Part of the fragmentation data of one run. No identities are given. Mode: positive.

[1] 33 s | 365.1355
mz = 109.064, intensity = 0.06 | mz = 147.114, intensity = 0.07 | mz = 149.012, intensity = 0.09 |
mz = 151.094, intensity = 0.08 | mz = 181.049, intensity = 0.09 | mz = 185.000, intensity = 0.11 |
mz = 211.012, intensity = 0.09 | mz = 243.097, intensity = 0.07 | mz = 257.104, intensity = 0.09 |
mz = 302.981, intensity = 0.08 | mz = 303.163, intensity = 0.11 | mz = 336.838, intensity = 0.07 |
mz = 337.210, intensity = 0.16 | mz = 339.231, intensity = 0.09 | mz = 343.873, intensity = 0.08 |
mz = 351.061, intensity = 0.07 | mz = 357.228, intensity = 0.07 | mz = 365.133, intensity = 1.00

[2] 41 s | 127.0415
mz = 82.060, intensity = 0.04 | mz = 84.958, intensity = 0.23 | mz = 85.061, intensity = 0.04 |
mz = 85.961, intensity = 0.03 | mz = 103.949, intensity = 0.05 | mz = 106.013, intensity = 0.05 |
mz = 108.034, intensity = 0.09 | mz = 108.050, intensity = 0.04 | mz = 109.028, intensity = 0.13 |
mz = 109.061, intensity = 0.03 | mz = 119.004, intensity = 0.04 | mz = 120.957, intensity = 0.04 |
mz = 120.981, intensity = 0.04 | mz = 127.039, intensity = 1.00

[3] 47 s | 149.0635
mz = 96.056, intensity = 0.02 | mz = 99.046, intensity = 0.01 | mz = 103.038, intensity = 0.02 |
mz = 105.035, intensity = 0.17 | mz = 122.022, intensity = 0.02 | mz = 132.006, intensity = 0.02 |
mz = 143.997, intensity = 0.02 | mz = 146.004, intensity = 0.02 | mz = 149.060, intensity = 1.00

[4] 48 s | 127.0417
mz = 84.960, intensity = 0.25 | mz = 102.968, intensity = 0.05 | mz = 108.043, intensity = 0.06 |
mz = 109.029, intensity = 0.08 | mz = 115.030, intensity = 0.07 | mz = 124.011, intensity = 0.05 |
mz = 127.039, intensity = 1.00

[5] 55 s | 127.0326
mz = 84.958, intensity = 1.00 | mz = 85.962, intensity = 0.20 | mz = 102.972, intensity = 0.30 |
mz = 108.043, intensity = 0.15 | mz = 110.059, intensity = 0.14

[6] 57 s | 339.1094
mz = 163.069, intensity = 0.02 | mz = 176.909, intensity = 0.01 | mz = 215.969, intensity = 0.02 |
mz = 233.079, intensity = 0.01 | mz = 237.070, intensity = 0.01 | mz = 247.087, intensity = 0.01 |
mz = 258.068, intensity = 0.01 | mz = 265.957, intensity = 0.01 | mz = 273.075, intensity = 0.01 |
mz = 293.852, intensity = 0.01 | mz = 302.951, intensity = 0.01 | mz = 337.012, intensity = 0.01 |
mz = 337.055, intensity = 0.06 | mz = 337.106, intensity = 1.00 | mz = 337.204, intensity = 0.02 |
mz = 337.404, intensity = 0.01 | mz = 339.112, intensity = 0.12

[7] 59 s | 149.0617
mz = 84.959, intensity = 0.06 | mz = 95.047, intensity = 0.02 | mz = 105.035, intensity = 0.22 |
mz = 106.038, intensity = 0.02 | mz = 106.993, intensity = 0.03 | mz = 122.017, intensity = 0.02 |
mz = 130.967, intensity = 0.02 | mz = 132.004, intensity = 0.02 | mz = 140.990, intensity = 0.03 |
mz = 147.047, intensity = 0.02 | mz = 149.061, intensity = 1.00

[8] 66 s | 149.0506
mz = 79.059, intensity = 0.19 | mz = 84.960, intensity = 0.06 | mz = 102.970, intensity = 0.08 |
mz = 105.032, intensity = 1.00 | mz = 106.036, intensity = 0.15 | mz = 118.029, intensity = 0.11 |
mz = 128.024, intensity = 0.13 | mz = 130.085, intensity = 0.11 | mz = 131.088, intensity = 0.10 |
mz = 135.048, intensity = 0.15

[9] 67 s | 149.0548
mz = 84.957, intensity = 0.20 | mz = 105.033, intensity = 1.00 | mz = 106.035, intensity = 0.16 |
mz = 116.985, intensity = 0.14 | mz = 138.896, intensity = 0.35

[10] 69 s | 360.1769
mz = 105.036, intensity = 0.07 | mz = 105.071, intensity = 0.07 | mz = 106.038, intensity = 0.12 |
mz = 150.062, intensity = 0.08 | mz = 163.075, intensity = 1.00 | mz = 164.076, intensity = 0.06 |
mz = 223.048, intensity = 0.09 | mz = 224.910, intensity = 0.07 | mz = 224.943, intensity = 0.07 |
mz = 265.022, intensity = 0.05 | mz = 300.994, intensity = 0.07 | mz = 302.986, intensity = 0.06 |
mz = 307.698, intensity = 0.07 | mz = 332.924, intensity = 0.05

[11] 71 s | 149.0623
mz = 84.961, intensity = 0.03 | mz = 99.004, intensity = 0.03 | mz = 105.032, intensity = 0.23 |
mz = 106.012, intensity = 0.04 | mz = 106.040, intensity = 0.03 | mz = 117.061, intensity = 0.02 |
mz = 130.085, intensity = 0.04 | mz = 132.001, intensity = 0.04 | mz = 132.083, intensity = 0.03 |
mz = 146.029, intensity = 0.05 | mz = 149.060, intensity = 1.00

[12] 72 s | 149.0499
mz = 84.962, intensity = 0.54 | mz = 88.027, intensity = 0.24 | mz = 105.035, intensity = 1.00 |
mz = 106.040, intensity = 0.32 | mz = 132.001, intensity = 0.24 | mz = 135.995, intensity = 0.23

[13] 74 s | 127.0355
mz = 82.064, intensity = 0.11 | mz = 84.959, intensity = 0.08 | mz = 99.083, intensity = 0.10 |
mz = 102.970, intensity = 0.15 | mz = 104.972, intensity = 0.05 | mz = 108.044, intensity = 0.09 |
mz = 127.039, intensity = 1.00

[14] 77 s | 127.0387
mz = 84.958, intensity = 0.25 | mz = 91.035, intensity = 0.03 | mz = 97.990, intensity = 0.05 |
mz = 102.970, intensity = 0.05 | mz = 108.026, intensity = 0.04 | mz = 108.961, intensity = 0.04 |
mz = 120.983, intensity = 0.12 | mz = 127.039, intensity = 1.00

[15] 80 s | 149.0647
mz = 80.992, intensity = 0.10 | mz = 105.033, intensity = 1.00 | mz = 106.031, intensity = 0.09 |
mz = 124.997, intensity = 0.12 | mz = 127.035, intensity = 0.10 | mz = 132.000, intensity = 0.12

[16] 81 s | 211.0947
mz = 84.955, intensity = 0.10 | mz = 105.034, intensity = 0.18 | mz = 107.051, intensity = 0.12 |
mz = 125.985, intensity = 0.08 | mz = 149.061, intensity = 1.00 | mz = 151.012, intensity = 0.10 |
mz = 162.008, intensity = 0.07 | mz = 168.933, intensity = 0.07 | mz = 170.980, intensity = 0.08 |
mz = 174.051, intensity = 0.12 | mz = 175.098, intensity = 0.11 | mz = 177.062, intensity = 0.07 |
mz = 183.174, intensity = 0.11 | mz = 186.934, intensity = 0.10 | mz = 201.044, intensity = 0.06 |
mz = 204.971, intensity = 0.09 | mz = 206.934, intensity = 0.12 | mz = 211.096, intensity = 0.07

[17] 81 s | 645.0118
mz = 149.057, intensity = 0.30 | mz = 186.965, intensity = 0.45 | mz = 196.994, intensity = 0.40 |
mz = 251.124, intensity = 0.30 | mz = 311.259, intensity = 0.27 | mz = 316.977, intensity = 0.26 |
mz = 337.103, intensity = 0.72 | mz = 359.928, intensity = 0.34 | mz = 418.903, intensity = 0.37 |
mz = 468.984, intensity = 0.35 | mz = 473.922, intensity = 0.30 | mz = 477.301, intensity = 0.34 |
mz = 511.679, intensity = 0.42 | mz = 526.827, intensity = 0.30 | mz = 545.107, intensity = 0.31 |
mz = 638.989, intensity = 0.29 | mz = 641.506, intensity = 0.31 | mz = 645.014, intensity = 1.00

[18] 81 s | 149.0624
mz = 77.034, intensity = 0.02 | mz = 95.046, intensity = 0.02 | mz = 105.031, intensity = 0.12 |
mz = 117.031, intensity = 0.02 | mz = 121.024, intensity = 0.02 | mz = 130.083, intensity = 0.02 |
mz = 131.089, intensity = 0.02 | mz = 147.037, intensity = 0.02 | mz = 147.054, intensity = 0.03 |
mz = 149.059, intensity = 1.00

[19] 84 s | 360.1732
mz = 105.033, intensity = 0.12 | mz = 153.014, intensity = 0.08 | mz = 163.038, intensity = 0.06 |
mz = 163.075, intensity = 1.00 | mz = 164.084, intensity = 0.08 | mz = 209.161, intensity = 0.10 |
mz = 214.913, intensity = 0.07 | mz = 214.973, intensity = 0.07 | mz = 237.984, intensity = 0.10 |
mz = 250.021, intensity = 0.07 | mz = 250.922, intensity = 0.09 | mz = 282.975, intensity = 0.09 |
mz = 291.823, intensity = 0.10 | mz = 317.167, intensity = 0.07 | mz = 319.908, intensity = 0.07 |
mz = 337.002, intensity = 0.05

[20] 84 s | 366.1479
mz = 99.080, intensity = 0.42 | mz = 110.074, intensity = 0.33 | mz = 123.114, intensity = 0.30 |
mz = 160.958, intensity = 0.34 | mz = 228.985, intensity = 0.26 | mz = 248.023, intensity = 0.42 |
mz = 255.007, intensity = 0.37 | mz = 255.082, intensity = 0.24 | mz = 263.933, intensity = 0.29 |
mz = 288.984, intensity = 0.26 | mz = 300.926, intensity = 0.29 | mz = 301.054, intensity = 0.28 |
mz = 312.949, intensity = 0.75 | mz = 348.318, intensity = 0.25 | mz = 350.067, intensity = 0.21 |
mz = 357.237, intensity = 0.37 | mz = 366.144, intensity = 1.00

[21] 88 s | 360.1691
mz = 105.030, intensity = 0.17 | mz = 135.005, intensity = 0.08 | mz = 140.030, intensity = 0.08 |
mz = 146.993, intensity = 0.12 | mz = 149.052, intensity = 0.07 | mz = 163.073, intensity = 1.00 |
mz = 164.081, intensity = 0.10 | mz = 199.081, intensity = 0.08 | mz = 204.028, intensity = 0.09 |
mz = 215.028, intensity = 0.07 | mz = 221.113, intensity = 0.07 | mz = 264.991, intensity = 0.11 |
mz = 272.088, intensity = 0.06 | mz = 283.943, intensity = 0.06 | mz = 316.968, intensity = 0.07 |
mz = 337.197, intensity = 0.09 | mz = 345.059, intensity = 0.06 | mz = 354.013, intensity = 0.08

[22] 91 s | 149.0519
mz = 84.959, intensity = 0.12 | mz = 105.033, intensity = 1.00 | mz = 106.038, intensity = 0.19 |
mz = 132.004, intensity = 0.28

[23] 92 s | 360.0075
mz = 99.116, intensity = 0.05 | mz = 105.034, intensity = 0.08 | mz = 148.047, intensity = 0.08 |
mz = 149.061, intensity = 0.06 | mz = 155.008, intensity = 0.09 | mz = 163.041, intensity = 0.07 |
mz = 163.076, intensity = 1.00 | mz = 179.935, intensity = 0.10 | mz = 216.974, intensity = 0.05 |
mz = 237.098, intensity = 0.12 | mz = 263.930, intensity = 0.08 | mz = 276.930, intensity = 0.05 |
mz = 279.196, intensity = 0.06 | mz = 304.236, intensity = 0.08 | mz = 310.955, intensity = 0.05 |
mz = 317.088, intensity = 0.08 | mz = 341.235, intensity = 0.08 | mz = 344.225, intensity = 0.08

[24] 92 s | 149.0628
mz = 78.021, intensity = 0.03 | mz = 102.971, intensity = 0.09 | mz = 105.032, intensity = 0.46 |
mz = 121.100, intensity = 0.03 | mz = 122.019, intensity = 0.08 | mz = 125.959, intensity = 0.04 |
mz = 130.085, intensity = 0.04 | mz = 136.057, intensity = 0.06 | mz = 145.016, intensity = 0.04 |
mz = 149.059, intensity = 1.00

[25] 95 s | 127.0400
mz = 84.961, intensity = 0.26 | mz = 102.970, intensity = 0.22 | mz = 108.047, intensity = 0.09 |
mz = 109.028, intensity = 0.18 | mz = 127.038, intensity = 1.00

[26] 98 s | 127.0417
mz = 84.960, intensity = 0.28 | mz = 102.964, intensity = 0.06 | mz = 109.017, intensity = 0.09 |
mz = 109.029, intensity = 0.12 | mz = 111.045, intensity = 0.10 | mz = 120.981, intensity = 0.07 |
mz = 127.038, intensity = 1.00

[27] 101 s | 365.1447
mz = 111.075, intensity = 0.06 | mz = 145.100, intensity = 0.07 | mz = 161.000, intensity = 0.09 |
mz = 164.079, intensity = 0.06 | mz = 231.059, intensity = 0.05 | mz = 237.907, intensity = 0.06 |
mz = 238.921, intensity = 0.07 | mz = 243.939, intensity = 0.08 | mz = 246.014, intensity = 0.11 |
mz = 247.897, intensity = 0.06 | mz = 249.935, intensity = 0.05 | mz = 256.986, intensity = 0.05 |
mz = 270.891, intensity = 0.05 | mz = 276.871, intensity = 0.05 | mz = 284.943, intensity = 0.10 |
mz = 301.142, intensity = 0.06 | mz = 346.078, intensity = 0.08 | mz = 365.139, intensity = 1.00

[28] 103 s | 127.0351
mz = 81.032, intensity = 0.07 | mz = 84.960, intensity = 0.24 | mz = 98.060, intensity = 0.06 |
mz = 102.972, intensity = 0.18 | mz = 109.025, intensity = 0.11 | mz = 120.980, intensity = 0.05 |
mz = 127.039, intensity = 1.00

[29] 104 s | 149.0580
mz = 105.032, intensity = 0.15 | mz = 122.016, intensity = 0.03 | mz = 130.086, intensity = 0.08 |
mz = 131.997, intensity = 0.03 | mz = 149.059, intensity = 1.00

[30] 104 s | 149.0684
mz = 77.036, intensity = 0.25 | mz = 95.087, intensity = 0.12 | mz = 99.004, intensity = 0.08 |
mz = 105.033, intensity = 1.00 | mz = 108.987, intensity = 0.14 | mz = 109.951, intensity = 0.07 |
mz = 124.019, intensity = 0.08 | mz = 127.012, intensity = 0.15 | mz = 131.092, intensity = 0.12 |
mz = 131.933, intensity = 0.07

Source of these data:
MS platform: impact
Run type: blank
Method: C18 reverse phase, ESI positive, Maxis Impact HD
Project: Malawi Legume Study
Keywords: Stool, metabolomics
